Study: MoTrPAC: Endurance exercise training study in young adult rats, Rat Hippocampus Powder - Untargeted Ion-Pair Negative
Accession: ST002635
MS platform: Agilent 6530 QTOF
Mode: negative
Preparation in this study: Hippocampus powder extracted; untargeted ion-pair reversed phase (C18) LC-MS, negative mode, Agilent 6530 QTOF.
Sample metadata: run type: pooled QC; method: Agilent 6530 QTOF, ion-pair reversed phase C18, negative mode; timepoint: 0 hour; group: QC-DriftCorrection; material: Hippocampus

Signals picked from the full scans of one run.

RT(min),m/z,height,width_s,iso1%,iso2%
15.04,543.305,1.9e3,7,-,-
15.04,497.316,1.7e3,7,-,-
15.04,621.304,1.7e3,5,-,-
15.04,727.377,1.6e3,7,-,-
15.04,1052.626,1.5e3,5,62,-
15.04,540.333,1.4e3,5,-,-
15.04,457.237,1.3e3,5,-,-
15.05,666.299,4.2e3,5,37,-
15.05,679.246,3.9e3,5,-,-
15.05,591.293,3.4e3,5,38,-
15.05,836.253,3.0e3,5,-,-
15.05,421.203,2.1e3,4,-,-
15.05,921.229,2.0e3,5,-,-
15.05,476.277,1.9e3,6,-,-
15.05,1184.701,1.7e3,6,76,-
15.05,858.530,1.3e3,5,-,-
15.05,787.611,1.2e3,7,-,-
15.05,316.921,1.1e3,7,-,-
15.05,1033.989,1.1e3,6,-,-
15.05,349.205,1.1e3,4,-,-
15.07,337.206,4.6e3,4,-,-
15.07,362.237,4.3e3,5,-,-
15.07,730.620,2.6e3,7,53,27
15.07,764.224,2.6e3,4,-,-
15.07,679.109,2.6e3,5,-,-
15.07,663.324,2.5e3,6,-,-
15.07,660.349,2.4e3,6,46,-
15.07,751.276,2.1e3,5,-,-
15.07,671.352,1.8e3,4,47,-
15.07,764.086,1.7e3,5,-,-
15.07,849.064,1.6e3,5,-,-
15.07,934.043,1.4e3,5,-,-
15.07,1140.671,1.4e3,7,56,-
15.07,594.336,1.4e3,6,-,-
15.07,1006.213,1.3e3,5,-,-
15.07,1019.019,1.3e3,4,-,-
15.07,823.615,1.3e3,7,-,-
15.07,1019.158,1.3e3,4,-,-
15.07,519.364,1.3e3,4,-,-
15.07,571.855,1.2e3,7,-,-
15.07,469.029,1.1e3,7,-,-
15.09,484.277,4.8e3,4,-,-
15.09,594.133,3.8e3,4,20,-
15.09,599.315,2.9e3,4,-,-
15.09,826.787,2.3e3,5,-,-
15.09,656.831,2.0e3,7,-,-
15.09,849.200,2.0e3,5,-,-
15.09,681.300,1.7e3,6,-,-
15.09,977.501,1.4e3,7,-,-
15.09,565.276,1.2e3,7,-,-
15.12,604.361,2.4e3,8,-,-
15.12,711.327,2.1e3,8,-,-
15.14,452.244,4.8e3,4,24,-
15.14,496.273,3.3e3,8,-,-
15.14,983.918,3.1e3,5,-,-
15.14,603.304,2.4e3,4,-,-
15.14,575.330,1.9e3,6,42,-
15.14,460.271,1.8e3,4,-,-
15.14,667.575,1.5e3,5,64,-
15.14,727.321,1.5e3,5,-,-
15.15,982.131,5.4e3,5,38,18
15.15,956.046,5.2e3,5,36,-
15.15,544.257,4.5e3,5,-,-
15.15,834.468,4.0e3,5,47,-
15.15,573.378,3.1e3,5,39,-
15.15,388.223,3.0e3,5,-,-
15.15,389.279,2.3e3,5,-,-
15.15,721.275,2.1e3,4,42,-
15.15,764.028,1.6e3,5,-,-
15.15,143.981,1.4e3,5,-,-
15.15,806.434,1.3e3,7,-,-
15.15,540.289,1.2e3,5,-,-
15.15,1102.508,1.2e3,5,-,-
15.15,809.220,1.1e3,5,-,-
15.17,1067.103,4.7e3,5,34,-
15.17,1137.543,4.0e3,5,70,25
15.17,381.203,3.7e3,4,-,-
15.17,1152.074,3.4e3,5,31,-
15.17,607.214,3.0e3,5,-,-
15.17,1004.541,2.8e3,4,62,-
15.17,730.564,2.4e3,5,-,-
15.17,494.260,2.3e3,5,-,-
15.17,724.246,2.2e3,5,35,-
15.17,480.272,1.9e3,5,-,-
15.17,629.193,1.9e3,5,-,-
15.17,919.439,1.5e3,5,78,-
15.17,718.301,1.4e3,5,40,-
15.17,421.172,1.4e3,5,-,-
15.17,820.455,1.2e3,4,-,-
15.19,591.245,3.2e3,4,-,-
15.19,826.723,2.8e3,5,-,-
15.19,996.665,2.5e3,5,-,-
15.19,573.261,2.4e3,4,-,-
15.19,822.548,1.9e3,8,-,-
15.19,493.299,1.4e3,5,-,-
15.19,1104.046,1.2e3,4,-,-
15.19,727.536,1.1e3,5,-,-
15.20,524.276,3.5e3,4,-,-
15.22,743.411,2.6e3,4,-,-
15.24,924.372,4.6e3,4,-,-
